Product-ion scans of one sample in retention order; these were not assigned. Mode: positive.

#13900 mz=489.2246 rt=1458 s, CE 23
59.2271, 78
61.7573, 100
62.4643, 80
63.1431, 98
63.3441, 91
86.5388, 91
137.4600, 97
152.9632, 97
348.7752, 80

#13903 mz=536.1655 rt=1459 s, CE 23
66.9135, 33
113.9988, 33
127.0054, 33
149.0445, 32
186.1323, 36
195.0110, 31
281.0510, 48
299.0614, 100
302.2751, 33
415.0369, 47
490.9234, 36
503.1099, 50

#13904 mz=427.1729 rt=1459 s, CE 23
52.0663, 15
104.1147, 16
258.2850, 16
361.9176, 16
403.7530, 17
427.1725, 100

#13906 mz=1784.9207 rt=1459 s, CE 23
157.8618, 84
173.6569, 100
285.0473, 99
288.5031, 83
411.5537, 92

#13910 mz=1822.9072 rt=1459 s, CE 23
183.3203, 75
403.8585, 80
807.4163, 75
1494.5089, 83
1735.7987, 100

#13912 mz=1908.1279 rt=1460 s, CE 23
202.0889, 100
462.7161, 60
689.2559, 54
775.5244, 56

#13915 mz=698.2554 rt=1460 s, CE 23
80.9477, 29
164.8566, 28
166.8466, 37
183.0141, 31
221.0842, 58
262.2732, 29
295.1034, 83
299.0609, 36
369.1216, 100
393.3505, 37

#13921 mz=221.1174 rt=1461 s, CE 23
71.8993, 6
90.9767, 39
195.9695, 6
202.1430, 6
206.2645, 5
221.1171, 100

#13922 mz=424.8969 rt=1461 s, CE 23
58.9397, 100

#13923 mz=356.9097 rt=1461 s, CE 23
84.8980, 55
90.1116, 60
202.0658, 100
318.0214, 63

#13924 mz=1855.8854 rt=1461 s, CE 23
158.5047, 100
159.9058, 88
161.7342, 90
166.8253, 85
201.3277, 83
224.8800, 98
226.4146, 78
238.3295, 91
280.9352, 84
346.0916, 98
447.0609, 85
593.8011, 79
597.1597, 78
1168.1803, 85
1324.9193, 97
1344.2363, 95
1486.4999, 94

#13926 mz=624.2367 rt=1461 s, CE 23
118.9347, 85
276.7459, 89
465.8683, 87
491.0712, 90
573.7435, 100

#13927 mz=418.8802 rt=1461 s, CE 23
136.1025, 100
144.9307, 81
170.1210, 82
200.0450, 85
350.8926, 98
405.9823, 93

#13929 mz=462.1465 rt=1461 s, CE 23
76.0914, 83
84.8799, 97
93.8926, 100
199.1420, 94
255.1486, 96
270.3226, 92
275.2647, 91

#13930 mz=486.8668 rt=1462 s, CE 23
117.0194, 77
195.1629, 88
200.8990, 85
464.3878, 100

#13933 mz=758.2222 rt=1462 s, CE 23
80.9478, 7
88.9784, 5
149.0454, 8
167.0553, 6
183.8775, 5
195.8232, 6
202.8663, 5
221.0845, 15
225.0434, 13
239.0948, 21
281.0513, 28
295.1032, 11
299.0618, 100
335.6660, 5
341.0184, 14
355.0702, 46
359.0274, 38
369.1230, 8
415.0373, 42
429.0886, 65
503.1065, 58
758.2247, 9

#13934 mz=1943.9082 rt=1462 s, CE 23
223.6192, 86
256.1573, 80
271.3869, 84
651.9974, 84
1189.3080, 100
1411.4340, 89

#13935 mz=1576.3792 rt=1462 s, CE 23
157.9455, 97
159.9818, 75
193.6404, 79
230.8683, 77
354.7784, 82
620.8599, 100
1511.5085, 86

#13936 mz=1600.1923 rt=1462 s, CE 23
154.6417, 99
222.0380, 92
833.5629, 94
1104.2218, 93
1537.2358, 100

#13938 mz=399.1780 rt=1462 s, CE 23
59.9288, 3
206.7704, 2
273.9445, 3
286.8948, 2
292.9829, 3
340.9211, 2
354.6755, 2
364.0416, 3
394.8705, 3
399.1776, 100

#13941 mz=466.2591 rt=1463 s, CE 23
63.9660, 99
99.9724, 100
107.1319, 90
120.1630, 83
263.0295, 92
331.8191, 85

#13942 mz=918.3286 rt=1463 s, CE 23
122.9395, 87
124.0964, 78
146.1186, 90
273.8064, 84
765.0654, 100

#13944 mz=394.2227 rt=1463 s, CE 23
56.9143, 90
308.0330, 100
381.7757, 96

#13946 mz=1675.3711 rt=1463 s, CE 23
156.3349, 21
159.2435, 17
168.4789, 19
194.4026, 16
203.0854, 100
217.4893, 18
223.0612, 17
269.5665, 17
297.7728, 19
308.3870, 19
993.3098, 19
1122.7375, 18
1624.3973, 20

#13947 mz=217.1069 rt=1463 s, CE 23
64.8899, 19
77.9499, 21
92.0533, 20
155.0701, 25
200.8958, 19
203.0854, 100
210.8036, 21
217.1064, 96

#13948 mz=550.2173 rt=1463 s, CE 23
78.0279, 83
86.9733, 97
88.0984, 95
126.8737, 100
186.1145, 86
275.9711, 85
294.9036, 80
330.2098, 83

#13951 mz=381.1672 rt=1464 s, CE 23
59.9833, 6
88.9781, 7
237.8324, 7
266.1108, 7
381.1673, 100

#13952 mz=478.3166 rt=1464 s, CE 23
63.9147, 100
67.9338, 79
76.9195, 97
112.0213, 86
324.2088, 74

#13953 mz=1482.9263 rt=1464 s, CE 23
238.1983, 97
667.1089, 96
669.6521, 93
752.3842, 81
1242.8091, 100

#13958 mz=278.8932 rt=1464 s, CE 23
65.0516, 100
100.9937, 91
164.0831, 94

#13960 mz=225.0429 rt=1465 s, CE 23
70.9129, 44
70.9903, 43
81.9936, 38
176.9154, 45
180.1359, 40
225.0433, 100

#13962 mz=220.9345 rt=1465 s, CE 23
50.6221, 23
57.0911, 26
59.5051, 23
61.4653, 25
90.7689, 24
90.9767, 100
99.7933, 26
150.7077, 27

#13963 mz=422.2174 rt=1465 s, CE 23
83.1001, 100
89.0028, 97
95.9435, 91
148.0716, 85
350.0930, 92
363.3204, 94

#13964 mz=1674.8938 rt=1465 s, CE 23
217.8666, 92
308.1344, 97
322.5149, 100
338.7580, 90
490.7894, 90
617.4790, 82
667.2432, 87

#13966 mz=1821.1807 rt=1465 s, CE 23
173.1019, 74
214.5895, 89
288.3485, 91
314.7340, 84
349.3712, 82
389.4688, 81
426.0674, 75
453.1624, 80
556.3278, 91
583.3195, 85
692.7740, 100
1606.0394, 99

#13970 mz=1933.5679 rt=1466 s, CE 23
162.0031, 74
196.6843, 69
201.3014, 85
306.5779, 78
311.2472, 75
315.3755, 67
375.5283, 85
393.0821, 76
422.8548, 69
437.1504, 72
472.0679, 80
707.8461, 100
847.4261, 81
1071.6873, 84
1207.5134, 86

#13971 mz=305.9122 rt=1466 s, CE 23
76.0145, 96
135.9533, 100
139.0862, 84
217.7900, 97
233.1728, 94

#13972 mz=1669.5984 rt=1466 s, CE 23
170.3413, 93
214.2332, 83
216.0170, 85
242.8520, 78
326.5200, 87
333.7944, 87
338.1047, 79
608.6487, 100
962.3557, 95

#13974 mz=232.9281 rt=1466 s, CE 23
65.0987, 80
89.0175, 64
112.1381, 71
201.0700, 67
226.9939, 69
232.9281, 100

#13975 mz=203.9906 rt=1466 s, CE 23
47.9255, 18
169.1656, 18
203.9904, 100

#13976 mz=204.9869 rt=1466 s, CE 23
86.0997, 10
88.9781, 15
89.1037, 11
204.9870, 100

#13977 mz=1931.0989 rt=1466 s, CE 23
163.5327, 76
188.4011, 93
231.2220, 75
295.0927, 78
314.4310, 100
350.7550, 77
522.5748, 84
782.7463, 86
911.3629, 89

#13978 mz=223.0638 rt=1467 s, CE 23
75.0451, 15
90.0388, 16
127.8399, 14
223.0636, 100

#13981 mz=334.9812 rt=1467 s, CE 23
61.0485, 62
71.9249, 71
88.9782, 75
118.0321, 60
167.1809, 66
205.0236, 100
241.7815, 74
328.1986, 67

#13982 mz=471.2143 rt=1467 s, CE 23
74.0612, 19
80.0304, 18
133.9926, 18
178.9991, 20
192.0544, 23
219.1133, 21
232.9734, 19
247.7741, 17
377.7969, 20
414.1883, 18
439.0686, 18
471.2128, 100

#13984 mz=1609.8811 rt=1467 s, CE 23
159.2137, 100
161.1461, 97
196.8847, 86
202.0344, 84
211.5643, 97
294.4593, 94
534.6326, 89
1509.5820, 99

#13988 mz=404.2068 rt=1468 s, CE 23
88.0111, 99
99.9886, 94
202.9003, 92
261.1797, 82
321.0497, 100

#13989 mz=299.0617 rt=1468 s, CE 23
52.3480, 92
52.4729, 78
56.9427, 100
60.6735, 79
65.3826, 83
65.5279, 91
70.1415, 85
79.7579, 98
89.3497, 83
117.1403, 90
157.3989, 84
206.6386, 79

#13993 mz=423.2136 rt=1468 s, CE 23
67.9268, 65
202.0656, 100
222.0148, 70
356.8495, 77

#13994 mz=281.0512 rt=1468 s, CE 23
65.5594, 43
80.6992, 52
85.6306, 36
93.3624, 44
93.8216, 49
98.4082, 45
111.5877, 39
168.6293, 40
182.9506, 56
215.4080, 47
281.0519, 100

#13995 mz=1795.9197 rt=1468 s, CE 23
304.1606, 85
390.5373, 88
1048.5851, 99
1103.3474, 100

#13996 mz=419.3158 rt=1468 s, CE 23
52.9837, 67
164.1040, 52
202.0656, 100
249.7430, 60

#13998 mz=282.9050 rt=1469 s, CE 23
58.9468, 100
71.0686, 89

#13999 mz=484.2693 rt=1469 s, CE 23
134.8288, 38
143.0251, 40
165.8738, 38
194.9789, 44
253.9154, 39
268.3287, 42
460.6802, 50
484.2747, 100

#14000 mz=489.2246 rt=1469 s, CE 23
56.6185, 7
61.4083, 6
95.3449, 7
103.4148, 7
116.8341, 6
201.7906, 7
489.2248, 100

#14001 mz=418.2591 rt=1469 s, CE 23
71.0440, 75
75.9258, 79
90.9768, 81
168.8844, 76
220.8694, 83
332.8014, 82
340.0712, 95
350.8919, 100

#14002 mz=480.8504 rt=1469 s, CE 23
51.5606, 100
53.7527, 72
75.5534, 78
76.4614, 81
83.2637, 88
89.3101, 83
104.7495, 73
121.0264, 82
217.5679, 76
220.2164, 74

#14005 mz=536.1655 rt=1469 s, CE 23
95.8667, 34
208.7641, 38
281.0513, 43
299.0616, 100
332.7377, 39
415.0341, 59
503.1088, 48

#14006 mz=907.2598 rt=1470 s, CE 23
107.9670, 100
113.1328, 66
121.8677, 63
133.0400, 65
237.1816, 62
400.6787, 79
754.0866, 78
845.8332, 81
875.1777, 70

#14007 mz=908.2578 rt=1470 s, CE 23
112.9834, 100
118.9311, 81
131.1688, 81
199.1419, 95

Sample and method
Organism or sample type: Homo sapiens
Instrument: Thermo Orbitrap Exploris 240
Time: 48 hours post infection
Strain: HFF-hTERT fibroblasts
Material: cultured fibroblast cells
Treatment: mock infection
Sample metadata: infection status: Uninfected; sample source: Primary human fibroblast cells (HFF)
Study: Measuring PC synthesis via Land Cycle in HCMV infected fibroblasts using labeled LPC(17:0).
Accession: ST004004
